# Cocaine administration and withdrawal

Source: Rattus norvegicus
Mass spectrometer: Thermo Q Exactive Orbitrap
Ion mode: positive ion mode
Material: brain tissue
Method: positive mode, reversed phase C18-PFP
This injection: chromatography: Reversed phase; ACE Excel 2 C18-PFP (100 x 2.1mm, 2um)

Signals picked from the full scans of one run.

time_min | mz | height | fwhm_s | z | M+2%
2.94 | 375.2 | 1.9e5 | 2 | 1 | -
2.95 | 244.0 | 1.0e7 | 2 | 1 | -
2.95 | 246.0 | 9.3e6 | 2 | 1 | 1
2.95 | 488.6 | 3.0e5 | 2 | 1 | -
2.95 | 486.6 | 1.5e5 | 2 | 1 | -
2.95 | 439.8 | 1.4e5 | 2 | - | -
2.95 | 441.8 | 1.3e5 | 2 | 1 | -
2.95 | 490.7 | 1.3e5 | 2 | - | -
2.95 | 300.2 | 1.2e5 | 2 | - | -
2.96 | 197.1 | 1.5e5 | 3 | - | -
2.96 | 440.8 | 1.4e5 | 2 | - | -
2.96 | 196.0 | 2.4e5 | 4 | - | -
2.97 | 432.2 | 4.5e5 | 2 | 1 | 7
2.98 | 798.7 | 1.6e5 | 2 | 1 | -
2.98 | 599.5 | 3.4e5 | 2 | - | -
3.05 | 237.1 | 3.3e5 | 2 | 1 | -
3.05 | 214.1 | 1.9e5 | 2 | 1 | -
3.08 | 770.9 | 2.9e5 | 3 | - | -
3.09 | 476.3 | 3.4e5 | 2 | 1 | 6
3.11 | 279.3 | 1.7e5 | 2 | - | -
3.15 | 139.2 | 5.6e5 | 2 | 1 | -
3.15 | 267.1 | 4.0e5 | 2 | 1 | 7
3.15 | 376.0 | 2.8e5 | 2 | 1 | 27
3.15 | 449.5 | 2.4e5 | 2 | 1 | 7
3.15 | 160.2 | 1.9e5 | 2 | - | -
3.15 | 234.1 | 4.1e6 | 2 | 1 | 2
3.15 | 217.2 | 2.5e6 | 2 | 1 | 2
3.15 | 239.2 | 2.3e5 | 2 | 1 | -
3.15 | 454.9 | 1.4e5 | 2 | 1 | 12
3.20 | 520.3 | 3.2e5 | 2 | 1 | 8
3.20 | 307.4 | 2.1e5 | 2 | 1 | -
3.23 | 588.1 | 2.6e5 | 2 | - | -
3.30 | 564.3 | 2.8e5 | 2 | 1 | 10
3.35 | 151.2 | 1.7e6 | 2 | 1 | 4
3.35 | 96.0 | 1.2e5 | 7 | - | -
3.36 | 150.2 | 1.3e5 | 3 | - | -
3.40 | 608.3 | 1.7e5 | 2 | 1 | 15
3.40 | 313.2 | 1.5e5 | 2 | - | -
3.44 | 247.2 | 1.5e5 | 2 | 1 | -
3.45 | 470.0 | 5.5e5 | 2 | 1 | 4
3.45 | 453.4 | 4.2e5 | 2 | 1 | 6
3.45 | 475.4 | 1.5e5 | 2 | 1 | -
3.47 | 335.2 | 2.2e5 | 2 | 1 | -
3.47 | 652.3 | 1.6e5 | 2 | 1 | -
3.49 | 199.0 | 3.4e6 | 3 | 1 | -
3.49 | 377.6 | 5.8e5 | 2 | 1 | -
3.49 | 597.9 | 1.6e5 | 2 | 1 | -
3.50 | 198.0 | 1.1e7 | 3 | - | -
3.50 | 181.2 | 1.0e7 | 3 | - | -
3.50 | 182.2 | 2.7e6 | 2 | 1 | 2
3.50 | 203.1 | 9.3e5 | 3 | - | -
3.50 | 360.7 | 6.8e5 | 2 | - | -
3.50 | 382.9 | 3.3e5 | 2 | - | -
3.50 | 361.8 | 2.9e5 | 2 | 1 | -
3.50 | 167.2 | 2.6e5 | 3 | - | -
3.50 | 594.9 | 2.6e5 | 3 | - | -
3.50 | 204.1 | 2.5e5 | 3 | - | -
3.50 | 596.9 | 1.9e5 | 3 | - | -
3.50 | 383.9 | 1.7e5 | 2 | - | -
3.50 | 595.9 | 1.7e5 | 3 | - | -
3.50 | 134.2 | 1.4e5 | 2 | - | -
3.51 | 180.3 | 1.7e6 | 2 | - | -
3.51 | 135.2 | 5.3e5 | 3 | - | -
3.51 | 151.2 | 3.4e5 | 3 | - | -
3.51 | 448.8 | 1.7e5 | 3 | - | -
3.51 | 594.0 | 1.5e5 | 3 | - | -
3.51 | 250.0 | 1.3e5 | 2 | - | -
3.51 | 179.3 | 1.2e5 | 3 | - | -
3.52 | 445.8 | 1.3e5 | 3 | - | -
3.52 | 96.0 | 1.5e5 | 4 | - | -
3.54 | 834.6 | 2.4e5 | 2 | - | -
3.55 | 357.3 | 3.9e5 | 2 | - | -
3.55 | 626.4 | 2.4e5 | 2 | - | -
3.56 | 666.8 | 1.6e5 | 2 | - | -
3.57 | 389.3 | 1.4e5 | 2 | - | -
3.59 | 994.8 | 1.6e5 | 3 | 1 | -
3.60 | 90.2 | 1.6e5 | 111 | - | -
3.62 | 379.3 | 3.2e5 | 2 | - | -
3.63 | 828.9 | 2.3e5 | 2 | - | -
3.68 | 401.2 | 3.8e5 | 3 | - | -
3.69 | 401.4 | 3.1e5 | 4 | - | -
3.70 | 836.6 | 2.0e5 | 3 | - | -
3.71 | 669.5 | 1.6e5 | 2 | - | -
3.72 | 280.3 | 1.5e5 | 2 | 1 | -
3.73 | 151.2 | 1.4e6 | 2 | 1 | -
3.73 | 490.0 | 1.5e5 | 2 | 1 | -
3.73 | 183.0 | 1.2e5 | 4 | - | -
3.74 | 150.1 | 6.3e6 | 2 | - | -
3.74 | 299.0 | 5.6e5 | 2 | - | -
3.74 | 182.0 | 3.9e5 | 2 | - | -
3.74 | 167.0 | 3.7e5 | 2 | - | -
3.74 | 300.0 | 2.9e5 | 2 | 1 | 10
3.74 | 423.4 | 2.6e5 | 2 | 1 | -
3.74 | 298.2 | 1.6e5 | 2 | - | -
3.74 | 172.2 | 1.4e5 | 3 | - | -
3.74 | 359.2 | 1.2e5 | 2 | - | -
3.75 | 149.3 | 4.3e5 | 2 | - | -
3.75 | 361.2 | 1.2e5 | 2 | 1 | -
3.75 | 378.0 | 1.7e5 | 2 | - | -
3.75 | 377.1 | 1.3e5 | 2 | - | -
3.76 | 180.1 | 7.3e5 | 3 | - | -
3.77 | 163.2 | 2.3e5 | 3 | - | -
3.77 | 901.1 | 8.5e5 | 2 | - | -
3.77 | 772.6 | 4.9e5 | 2 | 1 | 5
3.78 | 676.1 | 2.7e5 | 3 | 1 | 14
3.78 | 901.8 | 1.4e5 | 3 | - | -
3.79 | 445.4 | 4.7e5 | 2 | 1 | -
3.79 | 96.0 | 1.6e5 | 5 | - | -
3.82 | 243.1 | 4.5e5 | 2 | 1 | -
3.83 | 341.0 | 1.4e5 | 2 | 1 | -
3.84 | 171.2 | 2.0e6 | 3 | 1 | -
3.84 | 930.4 | 1.8e5 | 3 | - | -
3.84 | 791.7 | 1.3e5 | 2 | 1 | -
3.85 | 467.3 | 2.0e5 | 3 | - | -
3.86 | 455.4 | 1.8e5 | 2 | 1 | 12
3.87 | 206.1 | 1.3e5 | 2 | - | -
3.88 | 489.4 | 3.6e5 | 2 | 1 | 10
3.89 | 319.0 | 5.8e5 | 2 | - | -
3.89 | 301.2 | 5.3e5 | 2 | - | -
3.89 | 603.9 | 4.4e5 | 2 | 1 | 24
3.89 | 302.2 | 3.5e5 | 2 | - | -
3.89 | 320.0 | 3.3e5 | 2 | 1 | 11
3.89 | 879.7 | 1.6e5 | 3 | - | -
3.89 | 334.2 | 1.5e5 | 2 | - | -
3.89 | 352.2 | 1.5e5 | 2 | 1 | 14
3.89 | 303.2 | 1.2e5 | 2 | 1 | -
3.89 | 626.1 | 1.2e5 | 2 | 1 | -
3.89 | 601.8 | 1.2e5 | 2 | - | -
3.90 | 602.9 | 5.1e5 | 2 | - | -
3.90 | 300.3 | 1.8e5 | 2 | - | -
3.90 | 625.0 | 1.4e5 | 2 | - | -
3.91 | 196.0 | 3.2e5 | 4 | - | -
3.92 | 407.9 | 1.5e5 | 3 | 1 | -
3.93 | 511.5 | 3.8e5 | 2 | 1 | 9
3.94 | 306.2 | 2.1e5 | 2 | 1 | 11
3.94 | 96.1 | 1.5e5 | 10 | - | -
3.96 | 212.1 | 1.5e5 | 3 | - | -
3.96 | 294.2 | 1.3e5 | 3 | - | -
3.97 | 533.5 | 4.0e5 | 2 | 1 | -
3.99 | 220.0 | 2.8e5 | 2 | 1 | -
4.01 | 555.4 | 2.6e5 | 2 | 1 | -
4.01 | 556.0 | 1.2e5 | 2 | 1 | -
4.03 | 366.3 | 1.5e6 | 2 | 1 | 4
4.04 | 577.4 | 2.7e5 | 2 | 1 | -
4.08 | 599.3 | 1.3e5 | 3 | - | -
4.08 | 600.0 | 1.2e5 | 3 | 1 | -
4.11 | 621.6 | 1.9e5 | 2 | - | -
4.11 | 420.4 | 1.6e5 | 2 | 1 | 14
4.13 | 139.2 | 2.0e6 | 2 | 1 | -
4.13 | 212.0 | 6.3e5 | 2 | 1 | -
4.13 | 195.2 | 2.5e5 | 2 | - | -
4.13 | 870.6 | 1.5e5 | 3 | 1 | -
4.14 | 435.1 | 2.1e5 | 2 | - | -
4.14 | 643.5 | 1.9e5 | 2 | 1 | 8
4.14 | 869.7 | 1.4e5 | 4 | - | -
4.17 | 449.8 | 2.4e5 | 2 | - | -
4.18 | 426.3 | 1.7e5 | 3 | 1 | 9
4.20 | 464.5 | 2.7e5 | 2 | - | -
4.23 | 96.8 | 8.8e5 | 49 | - | -
4.23 | 479.2 | 3.1e5 | 2 | - | -
4.25 | 493.8 | 2.9e5 | 2 | - | -
4.26 | 494.1 | 1.5e5 | 3 | 1 | 12
4.28 | 508.6 | 2.8e5 | 2 | - | -
4.30 | 523.2 | 3.1e5 | 2 | - | -
4.32 | 537.9 | 2.6e5 | 2 | - | -
4.33 | 161.1 | 2.4e5 | 2 | - | -
4.34 | 552.5 | 2.1e5 | 2 | - | -
4.36 | 567.3 | 2.1e5 | 2 | - | -
4.38 | 581.8 | 1.7e5 | 2 | - | -
4.40 | 596.6 | 1.9e5 | 2 | 1 | -
4.41 | 454.3 | 2.1e5 | 6 | 1 | 12
4.41 | 611.3 | 1.6e5 | 2 | - | -
4.43 | 473.9 | 1.3e5 | 2 | - | -
4.45 | 485.0 | 1.5e5 | 2 | - | -
4.45 | 486.3 | 1.4e5 | 6 | 1 | -
4.45 | 640.6 | 1.3e5 | 2 | 1 | 21
4.45 | 989.4 | 2.2e5 | 2 | 1 | -
4.46 | 496.0 | 1.5e5 | 2 | 1 | -
4.47 | 988.9 | 1.5e5 | 3 | - | -
4.47 | 655.5 | 1.3e5 | 3 | - | -
4.48 | 507.0 | 1.5e5 | 2 | - | -
4.50 | 518.0 | 1.8e5 | 2 | 1 | -
4.50 | 96.1 | 1.8e5 | 5 | - | -
4.50 | 529.2 | 1.8e5 | 2 | 1 | -
4.51 | 242.0 | 2.1e6 | 2 | 1 | 5
4.52 | 225.2 | 9.8e5 | 2 | - | -
4.52 | 256.0 | 2.2e5 | 2 | - | -
4.52 | 256.8 | 1.9e5 | 2 | - | -
4.52 | 540.1 | 1.7e5 | 2 | 1 | 13
4.53 | 226.1 | 1.2e6 | 2 | - | -
4.53 | 209.2 | 4.6e5 | 2 | - | -
4.53 | 227.1 | 4.6e5 | 2 | 1 | -
4.53 | 199.2 | 3.5e5 | 2 | - | -
4.53 | 210.2 | 1.4e5 | 2 | - | -
4.53 | 208.2 | 1.3e5 | 2 | - | -
4.54 | 551.0 | 2.5e5 | 1 | - | -
4.55 | 562.1 | 1.9e5 | 2 | 1 | 30
4.56 | 573.2 | 2.3e5 | 2 | 1 | 21
4.56 | 331.0 | 1.3e5 | 2 | - | -
4.57 | 584.1 | 2.1e5 | 2 | 1 | 30
